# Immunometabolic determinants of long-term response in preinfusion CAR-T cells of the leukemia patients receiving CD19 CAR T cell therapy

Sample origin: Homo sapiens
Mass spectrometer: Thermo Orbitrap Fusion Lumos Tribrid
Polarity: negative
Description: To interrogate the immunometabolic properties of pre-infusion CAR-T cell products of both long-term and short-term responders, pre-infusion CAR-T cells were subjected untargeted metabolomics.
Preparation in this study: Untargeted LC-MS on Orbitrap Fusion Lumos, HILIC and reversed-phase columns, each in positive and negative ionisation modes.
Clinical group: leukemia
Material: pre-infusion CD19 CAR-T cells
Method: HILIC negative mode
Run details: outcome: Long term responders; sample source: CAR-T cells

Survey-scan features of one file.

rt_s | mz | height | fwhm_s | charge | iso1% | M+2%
386 | 118.9696 | 5.7e4 | 9 | - | - | -
386 | 469.0293 | 5.0e4 | 5 | - | - | -
386 | 257.0278 | 4.7e4 | 6 | - | - | -
386 | 440.9495 | 3.4e4 | 5 | - | - | -
386 | 202.1164 | 3.1e4 | 7 | - | - | -
386 | 250.1448 | 3.0e4 | 34 | - | - | -
386 | 358.9461 | 6.3e4 | 6 | - | - | -
386 | 432.0868 | 3.6e4 | 6 | - | - | -
386 | 168.0667 | 3.1e4 | 12 | - | - | -
387 | 124.0041 | 2.6e4 | 24 | - | - | -
387 | 87.0088 | 2.5e5 | 6 | - | - | -
387 | 250.9815 | 1.0e5 | 6 | - | - | -
387 | 278.0004 | 4.3e4 | 6 | - | - | -
387 | 252.9785 | 4.1e4 | 6 | - | - | -
387 | 246.0328 | 4.1e4 | 6 | - | - | -
388 | 254.9609 | 1.6e5 | 7 | - | - | -
388 | 271.0547 | 1.2e5 | 8 | - | - | -
388 | 244.0357 | 1.0e5 | 9 | - | - | -
388 | 276.9428 | 7.1e4 | 6 | - | - | -
388 | 119.9470 | 6.6e4 | 6 | - | - | -
388 | 336.9642 | 5.8e4 | 5 | - | - | -
388 | 173.0042 | 4.5e4 | 7 | - | - | -
388 | 278.9974 | 3.6e4 | 6 | - | - | -
388 | 395.1436 | 3.5e4 | 9 | - | - | -
388 | 286.9119 | 1.7e5 | 5 | - | - | -
388 | 256.9610 | 1.7e5 | 6 | - | - | -
388 | 292.8914 | 1.5e5 | 8 | - | - | -
388 | 314.9280 | 1.4e5 | 6 | 1 | 20 | 17
388 | 233.9242 | 7.8e4 | 7 | - | - | -
388 | 313.9311 | 7.7e4 | 4 | - | - | -
388 | 292.9458 | 7.1e4 | 7 | - | - | -
388 | 288.9089 | 6.6e4 | 6 | - | - | -
388 | 267.0654 | 5.2e4 | 8 | - | - | -
388 | 336.9098 | 5.1e4 | 5 | - | - | -
388 | 334.9384 | 5.1e4 | 7 | - | - | -
388 | 396.9309 | 4.3e4 | 5 | - | - | -
388 | 418.9132 | 4.0e4 | 5 | - | - | -
388 | 374.8945 | 3.9e4 | 4 | - | - | -
388 | 208.0589 | 3.6e4 | 7 | - | - | -
388 | 293.8910 | 3.0e4 | 6 | - | - | -
388 | 358.8918 | 2.9e4 | 5 | - | - | -
388 | 328.9590 | 2.8e4 | 5 | - | - | -
388 | 299.0063 | 2.6e4 | 6 | - | - | -
389 | 111.0200 | 2.7e5 | 15 | - | - | -
389 | 210.9313 | 1.8e5 | 6 | - | - | -
389 | 98.0248 | 1.7e5 | 10 | - | - | -
389 | 235.9535 | 1.4e5 | 5 | - | - | -
389 | 91.0302 | 1.2e5 | 5 | - | - | -
389 | 310.9020 | 8.2e4 | 8 | - | - | -
389 | 173.9575 | 8.1e4 | 9 | - | - | -
389 | 174.9547 | 6.4e4 | 8 | - | - | -
389 | 360.0425 | 5.0e4 | 8 | - | - | -
389 | 338.9640 | 4.3e4 | 5 | - | - | -
389 | 209.9339 | 4.1e4 | 7 | - | - | -
389 | 92.9280 | 3.1e4 | 6 | - | - | -
389 | 254.9064 | 3.1e4 | 6 | - | - | -
389 | 272.8831 | 2.8e4 | 6 | - | - | -
389 | 316.9810 | 2.6e4 | 7 | - | - | -
389 | 89.0267 | 2.5e4 | 4 | - | - | -
389 | 154.9474 | 2.0e5 | 9 | - | - | -
389 | 236.9528 | 6.0e4 | 6 | - | - | -
389 | 234.9215 | 5.9e4 | 7 | - | - | -
389 | 114.9363 | 4.0e4 | 13 | - | - | -
389 | 215.0324 | 3.6e4 | 5 | - | - | -
389 | 75.0105 | 3.0e4 | 8 | - | - | -
389 | 263.9396 | 2.7e4 | 5 | - | - | -
389 | 126.0309 | 2.5e4 | 31 | - | - | -
389 | 194.9399 | 2.5e4 | 7 | - | - | -
390 | 100.0040 | 1.7e5 | 12 | - | - | -
390 | 320.9970 | 7.9e4 | 3 | - | - | -
390 | 271.0296 | 7.3e4 | 2 | - | - | -
390 | 241.0033 | 5.7e4 | 2 | - | - | -
390 | 236.9714 | 2.5e4 | 7 | - | - | -
390 | 165.0339 | 1.1e5 | 6 | - | - | -
390 | 197.9940 | 2.6e4 | 7 | - | - | -
391 | 91.0302 | 1.2e5 | 5 | - | - | -
391 | 87.0200 | 8.9e4 | 9 | - | - | -
391 | 256.9773 | 6.9e4 | 7 | - | - | -
391 | 287.0035 | 5.4e4 | 7 | - | - | -
391 | 418.9741 | 3.7e4 | 3 | - | - | -
391 | 287.0287 | 2.6e4 | 2 | - | - | -
391 | 516.9513 | 2.6e4 | 3 | - | - | -
391 | 284.0541 | 1.3e5 | 9 | - | - | -
391 | 163.0612 | 1.2e5 | 3 | - | - | -
391 | 241.0928 | 1.1e5 | 3 | - | - | -
391 | 148.0438 | 3.2e4 | 4 | - | - | -
391 | 152.0354 | 3.0e4 | 33 | - | - | -
392 | 156.9798 | 6.9e4 | 5 | - | - | -
392 | 197.0934 | 5.3e4 | 7 | - | - | -
392 | 268.1302 | 5.2e4 | 7 | - | - | -
392 | 339.0696 | 3.3e4 | 5 | - | - | -
393 | 98.0247 | 1.6e5 | 3 | - | - | -
393 | 115.0401 | 2.5e5 | 9 | 1 | 9 | -
393 | 142.0411 | 6.7e4 | 196 | - | - | -
393 | 216.9941 | 3.1e4 | 6 | - | - | -
393 | 114.0026 | 2.8e4 | 29 | - | - | -
394 | 116.0254 | 2.2e5 | 249 | 1 | 9 | -
394 | 134.9436 | 1.4e5 | 6 | - | - | -
394 | 189.0267 | 1.3e5 | 8 | - | - | -
394 | 202.0546 | 1.2e5 | 5 | - | - | -
394 | 328.9004 | 1.1e5 | 6 | - | - | -
394 | 630.9028 | 9.4e4 | 7 | 1 | 13 | 34
394 | 338.9291 | 8.8e4 | 4 | - | - | -
394 | 202.1057 | 8.2e4 | 2 | - | - | -
394 | 330.9004 | 6.0e4 | 14 | - | - | -
394 | 143.9705 | 5.6e4 | 5 | - | - | -
394 | 552.8963 | 5.6e4 | 4 | - | - | -
394 | 650.8736 | 5.0e4 | 3 | - | - | -
394 | 89.8136 | 4.5e4 | 3 | - | - | -
394 | 356.9412 | 4.3e4 | 5 | - | - | -
394 | 187.0016 | 4.1e4 | 5 | - | - | -
394 | 268.9471 | 3.4e4 | 5 | - | - | -
394 | 526.8536 | 2.8e4 | 8 | - | - | -
394 | 241.1079 | 2.8e4 | 8 | - | - | -
394 | 348.9139 | 2.8e4 | 5 | - | - | -
394 | 434.9480 | 2.5e5 | 8 | 1 | 12 | 21
394 | 744.8537 | 2.2e5 | 4 | 1 | 18 | 60
394 | 252.9521 | 1.8e5 | 3 | - | - | -
394 | 532.9248 | 1.2e5 | 8 | 1 | 18 | 32
394 | 172.9857 | 8.4e4 | 6 | - | - | -
394 | 426.8773 | 7.6e4 | 6 | - | - | -
394 | 454.9190 | 6.1e4 | 4 | - | - | -
394 | 350.9292 | 5.6e4 | 3 | - | - | -
394 | 436.9060 | 5.0e4 | 4 | - | - | -
394 | 214.9963 | 5.0e4 | 6 | - | - | -
394 | 748.8512 | 4.1e4 | 2 | - | - | -
394 | 524.8543 | 4.0e4 | 6 | - | - | -
394 | 154.9754 | 4.0e4 | 6 | - | - | -
394 | 728.8801 | 3.6e4 | 6 | - | - | -
394 | 156.7192 | 3.4e4 | 4 | - | - | -
394 | 622.8319 | 3.4e4 | 3 | - | - | -
394 | 534.8834 | 3.0e4 | 3 | - | - | -
394 | 240.9518 | 3.0e4 | 3 | - | - | -
394 | 185.9809 | 2.6e4 | 6 | - | - | -
395 | 238.9940 | 1.9e5 | 9 | - | - | -
395 | 210.9624 | 1.0e5 | 6 | - | - | -
395 | 202.4738 | 9.6e4 | 5 | - | - | -
395 | 201.6874 | 6.7e4 | 4 | - | - | -
395 | 157.2612 | 5.1e4 | 5 | - | - | -
395 | 428.8764 | 4.7e4 | 10 | - | - | -
396 | 323.0442 | 5.2e4 | 2 | - | - | -
396 | 223.0274 | 4.9e4 | 7 | - | - | -
396 | 222.0299 | 3.9e4 | 7 | - | - | -
396 | 280.9973 | 3.0e4 | 7 | - | - | -
396 | 235.9735 | 2.6e4 | 8 | - | - | -
397 | 159.9653 | 1.2e5 | 9 | - | - | -
397 | 155.0827 | 2.6e4 | 10 | - | - | -
397 | 295.0648 | 3.2e4 | 4 | - | - | -
398 | 273.0018 | 5.9e4 | 3 | - | - | -
398 | 118.0227 | 5.3e4 | 7 | - | - | -
398 | 406.8679 | 4.3e4 | 4 | - | - | -
398 | 466.8887 | 4.0e4 | 6 | - | - | -
398 | 308.8910 | 3.2e4 | 3 | - | - | -
398 | 111.0201 | 2.7e5 | 6 | - | - | -
398 | 115.0401 | 2.1e5 | 4 | - | - | -
398 | 162.9400 | 1.1e5 | 4 | - | - | -
398 | 368.9120 | 4.2e4 | 6 | - | - | -
398 | 516.9512 | 2.5e4 | 4 | - | - | -
399 | 418.9744 | 4.6e4 | 6 | - | - | -
399 | 116.0353 | 1.9e5 | 19 | 1 | 7 | -
399 | 270.9350 | 7.0e4 | 7 | - | - | -
399 | 390.8943 | 3.8e4 | 5 | - | - | -
399 | 197.9635 | 3.0e4 | 10 | - | - | -
400 | 158.9392 | 1.6e5 | 16 | - | - | -
400 | 236.9713 | 2.9e4 | 14 | - | - | -
400 | 257.0154 | 2.5e4 | 18 | - | - | -
400 | 116.9286 | 2.8e5 | 3 | - | - | -
400 | 91.0302 | 1.2e5 | 11 | - | - | -
400 | 236.9529 | 6.3e4 | 7 | - | - | -
400 | 198.9912 | 3.0e4 | 14 | - | - | -
400 | 330.9559 | 2.5e4 | 9 | - | - | -
400 | 132.8679 | 2.5e4 | 10 | - | - | -
401 | 232.9752 | 1.1e5 | 21 | 1 | 25 | 74
401 | 252.9787 | 3.8e4 | 10 | - | - | -
401 | 412.9048 | 2.8e4 | 9 | - | - | -
401 | 257.9606 | 3.2e4 | 7 | - | - | -
402 | 92.9280 | 6.8e4 | 2 | - | - | -
402 | 94.9251 | 4.8e4 | 3 | - | - | -
402 | 117.9288 | 4.1e4 | 13 | - | - | -
402 | 121.9441 | 2.7e4 | 10 | - | - | -
402 | 256.9610 | 1.8e5 | 10 | - | - | -
402 | 334.9386 | 4.7e4 | 9 | - | - | -
402 | 237.9504 | 2.8e4 | 14 | - | - | -
402 | 328.9590 | 2.8e4 | 8 | - | - | -
402 | 316.9813 | 2.5e4 | 10 | - | - | -
403 | 119.9471 | 7.4e4 | 13 | - | - | -
403 | 278.0005 | 6.9e4 | 13 | - | - | -
403 | 374.9201 | 4.4e4 | 14 | - | - | -
403 | 315.9277 | 3.7e4 | 9 | - | - | -
404 | 292.9459 | 1.1e5 | 17 | - | - | -
404 | 250.9816 | 1.0e5 | 10 | - | - | -
404 | 352.9383 | 3.0e4 | 6 | - | - | -
404 | 434.8870 | 2.5e4 | 9 | - | - | -
404 | 287.9116 | 2.5e4 | 12 | - | - | -
404 | 217.0029 | 2.2e5 | 16 | - | - | -
404 | 271.0548 | 7.1e4 | 17 | - | - | -
404 | 251.0707 | 3.7e4 | 7 | - | - | -
405 | 320.9972 | 7.7e4 | 16 | - | - | -
405 | 288.9090 | 6.3e4 | 14 | - | - | -
405 | 173.0042 | 4.5e4 | 16 | - | - | -
405 | 174.9622 | 2.6e4 | 17 | - | - | -
405 | 235.9536 | 2.1e5 | 15 | - | - | -
405 | 100.0041 | 1.9e5 | 20 | - | - | -
405 | 286.9120 | 1.6e5 | 15 | - | - | -
405 | 210.9314 | 1.6e5 | 15 | - | - | -
405 | 313.9311 | 1.1e5 | 14 | - | - | -
405 | 194.9061 | 7.3e4 | 12 | - | - | -
405 | 209.9339 | 5.0e4 | 14 | - | - | -
405 | 96.9696 | 5.0e4 | 17 | - | - | -
405 | 123.9021 | 3.7e4 | 16 | - | - | -
405 | 299.0063 | 3.1e4 | 10 | - | - | -
405 | 456.9233 | 2.6e4 | 11 | - | - | -
406 | 77.0546 | 1.3e5 | 23 | - | - | -
406 | 122.0248 | 8.3e4 | 161 | - | - | -
406 | 201.0259 | 4.3e4 | 13 | - | - | -
406 | 268.9012 | 2.5e4 | 14 | - | - | -
406 | 72.9931 | 2.3e5 | 19 | - | - | -
406 | 119.0251 | 4.8e4 | 253 | - | - | -
406 | 157.0255 | 3.0e4 | 20 | - | - | -
407 | 202.0899 | 2.4e5 | 13 | - | - | -
407 | 92.0254 | 1.1e5 | 135 | - | - | -
407 | 96.9763 | 9.6e4 | 16 | - | - | -
407 | 209.0995 | 3.7e4 | 9 | - | - | -
407 | 116.0354 | 2.3e5 | 8 | - | - | -
407 | 114.9363 | 4.9e4 | 12 | - | - | -
407 | 115.0037 | 4.3e4 | 19 | - | - | -
407 | 86.0248 | 3.1e4 | 21 | - | - | -
408 | 111.0201 | 2.9e5 | 4 | - | - | -
408 | 98.0248 | 1.8e5 | 20 | - | - | -
408 | 173.9575 | 1.5e5 | 18 | - | - | -
408 | 99.0088 | 1.0e5 | 26 | - | - | -
408 | 103.0401 | 9.4e4 | 62 | - | - | -
408 | 175.0249 | 5.2e4 | 4 | - | - | -
408 | 178.9730 | 2.6e4 | 13 | - | - | -
408 | 165.0194 | 1.2e5 | 10 | - | - | -
408 | 78.9591 | 3.5e4 | 16 | - | - | -
408 | 167.0360 | 2.9e4 | 193 | - | - | -
408 | 201.1137 | 2.9e4 | 16 | - | - | -
409 | 115.0401 | 2.4e5 | 18 | - | - | -
409 | 174.9546 | 1.2e5 | 17 | - | - | -
409 | 136.9912 | 4.4e4 | 18 | - | - | -
409 | 469.0291 | 4.1e4 | 5 | - | - | -
409 | 214.9683 | 3.8e4 | 16 | - | - | -
409 | 125.1190 | 3.3e4 | 7 | - | - | -
409 | 156.9443 | 2.9e4 | 18 | - | - | -
409 | 182.0804 | 2.8e4 | 12 | - | - | -
409 | 145.0507 | 2.6e5 | 6 | 1 | 6 | -
409 | 116.0353 | 2.3e5 | 10 | - | - | -
409 | 187.0977 | 2.2e5 | 4 | 1 | 9 | -
409 | 232.9789 | 1.8e5 | 13 | - | - | -
409 | 102.0197 | 1.8e5 | 25 | - | - | -
409 | 285.9998 | 1.1e5 | 11 | - | - | -
409 | 290.9688 | 5.6e4 | 7 | - | - | -
409 | 201.0773 | 5.0e4 | 5 | - | - | -
409 | 298.0840 | 5.0e4 | 7 | - | - | -
409 | 175.0613 | 4.7e4 | 5 | - | - | -
409 | 75.0104 | 4.1e4 | 15 | - | - | -
409 | 432.9538 | 3.8e4 | 5 | - | - | -
409 | 112.9890 | 3.2e4 | 10 | - | - | -
409 | 209.0797 | 3.2e4 | 3 | - | - | -
409 | 242.1762 | 3.2e4 | 19 | - | - | -
409 | 271.2332 | 3.2e4 | 5 | - | - | -
409 | 163.0401 | 2.9e4 | 27 | - | - | -
409 | 231.1235 | 2.7e4 | 3 | - | - | -
409 | 282.1114 | 2.6e4 | 5 | - | - | -
409 | 243.1237 | 2.5e4 | 2 | - | - | -
410 | 87.0088 | 2.8e5 | 28 | - | - | -
410 | 123.1158 | 2.5e5 | 6 | - | - | -
410 | 159.0663 | 1.5e5 | 8 | - | - | -
410 | 103.0036 | 1.3e5 | 2 | - | - | -
410 | 116.0718 | 1.2e5 | 6 | - | - | -
410 | 127.0765 | 1.2e5 | 3 | - | - | -
410 | 353.1024 | 9.6e4 | 4 | - | - | -
410 | 370.1311 | 7.7e4 | 5 | - | - | -
410 | 262.0696 | 5.2e4 | 4 | - | - | -
410 | 293.0812 | 5.1e4 | 3 | - | - | -
410 | 403.0003 | 5.1e4 | 10 | - | - | -
410 | 263.9398 | 5.1e4 | 7 | - | - | -
410 | 215.0923 | 4.6e4 | 12 | - | - | -
410 | 263.9497 | 3.2e4 | 10 | - | - | -
410 | 156.0014 | 2.9e4 | 18 | - | - | -
410 | 231.0876 | 2.9e4 | 8 | - | - | -
410 | 141.0557 | 2.8e4 | 33 | - | - | -
410 | 267.0541 | 2.7e4 | 5 | - | - | -
410 | 202.0380 | 2.5e4 | 7 | - | - | -
411 | 91.0302 | 1.3e5 | 4 | - | - | -
411 | 222.0989 | 9.0e4 | 9 | - | - | -
411 | 241.0929 | 8.2e4 | 6 | - | - | -
411 | 163.0612 | 8.1e4 | 6 | - | - | -
411 | 368.1562 | 7.0e4 | 5 | - | - | -
411 | 220.1097 | 4.2e4 | 4 | - | - | -
411 | 306.2010 | 4.1e4 | 5 | - | - | -
411 | 386.1053 | 3.1e4 | 4 | - | - | -
411 | 187.0611 | 2.8e4 | 7 | - | - | -
411 | 136.0405 | 2.5e4 | 34 | - | - | -
411 | 94.9806 | 2.0e5 | 19 | - | - | -
411 | 129.0558 | 1.8e5 | 21 | - | - | -
411 | 87.0452 | 1.7e5 | 3 | - | - | -
411 | 173.0819 | 1.6e5 | 5 | - | - | -
411 | 180.0667 | 1.4e5 | 5 | - | - | -
411 | 287.9781 | 2.7e4 | 9 | - | - | -
412 | 268.0802 | 2.5e5 | 12 | 1 | 10 | -
412 | 110.0248 | 6.7e4 | 116 | - | - | -
412 | 295.0646 | 6.3e4 | 6 | - | - | -
412 | 350.0834 | 5.6e4 | 9 | - | - | -
412 | 271.9628 | 3.1e4 | 2 | - | - | -
412 | 104.0100 | 2.0e5 | 3 | - | - | -
412 | 105.0163 | 8.2e4 | 3 | - | - | -
412 | 142.0873 | 3.0e4 | 8 | - | - | -
413 | 73.0295 | 2.0e5 | 5 | - | - | -
413 | 113.9890 | 4.4e4 | 19 | - | - | -
413 | 220.0490 | 4.0e4 | 6 | - | - | -
413 | 155.9470 | 3.8e4 | 17 | - | - | -
413 | 360.0427 | 3.3e4 | 11 | - | - | -
413 | 133.0520 | 3.1e4 | 10 | - | - | -
413 | 76.9700 | 5.6e4 | 19 | - | - | -
413 | 306.0865 | 5.0e4 | 3 | - | - | -
413 | 333.0738 | 4.6e4 | 3 | - | - | -
413 | 146.0459 | 4.1e4 | 8 | - | - | -
413 | 250.0864 | 4.0e4 | 3 | - | - | -
413 | 271.1187 | 2.6e4 | 8 | - | - | -
413 | 434.8617 | 2.6e4 | 2 | - | - | -
414 | 254.9610 | 2.5e5 | 16 | - | - | -
414 | 292.8915 | 1.9e5 | 16 | - | - | -
414 | 314.9279 | 1.8e5 | 5 | - | - | -
414 | 256.9609 | 1.7e5 | 4 | - | - | -
414 | 344.0834 | 1.6e5 | 4 | - | - | -
414 | 233.9242 | 1.1e5 | 17 | - | - | -
414 | 310.9021 | 1.1e5 | 16 | - | - | -
414 | 319.0615 | 1.1e5 | 3 | - | - | -
414 | 234.9216 | 8.1e4 | 17 | - | - | -
414 | 370.8688 | 7.4e4 | 6 | - | - | -
414 | 181.9661 | 6.5e4 | 3 | - | - | -
414 | 374.8944 | 5.6e4 | 4 | - | - | -
414 | 396.9308 | 4.9e4 | 4 | - | - | -
414 | 278.9976 | 4.4e4 | 4 | - | - | -
414 | 338.9638 | 3.7e4 | 4 | - | - | -
414 | 215.0325 | 2.9e5 | 3 | 1 | 9 | 33
414 | 79.9573 | 2.1e5 | 4 | - | - | -
414 | 114.0561 | 1.4e5 | 4 | - | - | -
414 | 221.0527 | 1.3e5 | 4 | - | - | -
414 | 91.0302 | 1.2e5 | 13 | - | - | -
414 | 276.9429 | 1.2e5 | 13 | - | - | -
414 | 271.0039 | 1.1e5 | 2 | - | - | -
414 | 336.9098 | 9.6e4 | 3 | - | - | -
414 | 336.9642 | 8.3e4 | 11 | - | - | -
414 | 242.0515 | 8.1e4 | 3 | - | - | -
414 | 288.0133 | 7.4e4 | 4 | - | - | -
414 | 418.9129 | 6.0e4 | 3 | - | - | -
414 | 202.1079 | 5.5e4 | 2 | - | - | -
414 | 334.9383 | 5.2e4 | 4 | - | - | -
414 | 94.0298 | 5.0e4 | 143 | - | - | -
414 | 223.0497 | 4.9e4 | 3 | - | - | -
414 | 293.8910 | 3.6e4 | 14 | - | - | -
414 | 248.0717 | 3.5e4 | 3 | - | - | -
414 | 414.8872 | 3.4e4 | 3 | - | - | -
414 | 257.0876 | 3.3e4 | 5 | - | - | -
414 | 196.0597 | 3.1e4 | 3 | - | - | -
414 | 257.9603 | 2.8e4 | 4 | - | - | -
414 | 294.8883 | 2.5e4 | 16 | - | - | -
415 | 129.0558 | 1.8e5 | 22 | - | - | -
415 | 208.9844 | 1.6e5 | 3 | - | - | -
415 | 257.0278 | 1.3e5 | 3 | - | - | -
415 | 358.9461 | 1.1e5 | 10 | - | - | -
415 | 139.0014 | 9.6e4 | 3 | - | - | -
415 | 440.9491 | 8.7e4 | 3 | - | - | -
415 | 197.9636 | 5.2e4 | 3 | - | - | -
415 | 215.0172 | 4.2e4 | 3 | - | - | -
415 | 280.9970 | 5.9e4 | 2 | - | - | -
415 | 120.0166 | 4.0e4 | 18 | - | - | -
415 | 121.0139 | 3.5e4 | 4 | - | - | -
416 | 194.9889 | 2.5e5 | 3 | - | - | -
416 | 179.0560 | 2.2e5 | 7 | - | - | -
416 | 341.1087 | 1.5e5 | 6 | - | - | -
417 | 201.6820 | 2.9e5 | 4 | - | - | -
418 | 485.0244 | 2.0e5 | 7 | - | - | -
418 | 549.0173 | 1.9e5 | 6 | - | - | -
418 | 170.0068 | 1.5e5 | 6 | - | - | -
418 | 198.9756 | 2.3e5 | 3 | - | - | -
418 | 96.7582 | 1.9e5 | 6 | - | - | -
418 | 133.0021 | 1.8e5 | 5 | - | - | -
418 | 79.4492 | 9.3e4 | 7 | - | - | -
419 | 756.0423 | 2.3e5 | 3 | - | - | -
419 | 76.2557 | 2.2e5 | 5 | - | - | -
419 | 690.9948 | 2.1e5 | 5 | - | - | -
419 | 446.9821 | 2.0e5 | 5 | - | - | -
419 | 124.0016 | 2.0e5 | 8 | - | - | -
419 | 140.5932 | 1.9e5 | 5 | - | - | -
419 | 82.0032 | 1.7e5 | 7 | - | - | -
419 | 141.4425 | 1.7e5 | 5 | - | - | -
419 | 73.6546 | 1.7e5 | 5 | - | - | -
419 | 79.4510 | 1.4e5 | 4 | - | - | -
419 | 117.2578 | 1.2e5 | 5 | - | - | -
419 | 117.2594 | 9.4e4 | 4 | - | - | -
419 | 70.3391 | 2.7e5 | 3 | - | - | -
419 | 76.2570 | 2.3e5 | 6 | - | - | -
419 | 96.7565 | 1.9e5 | 6 | - | - | -
419 | 70.3378 | 1.7e5 | 7 | - | - | -
420 | 199.0231 | 2.2e5 | 4 | - | - | -
421 | 171.0274 | 1.8e5 | 6 | - | - | -
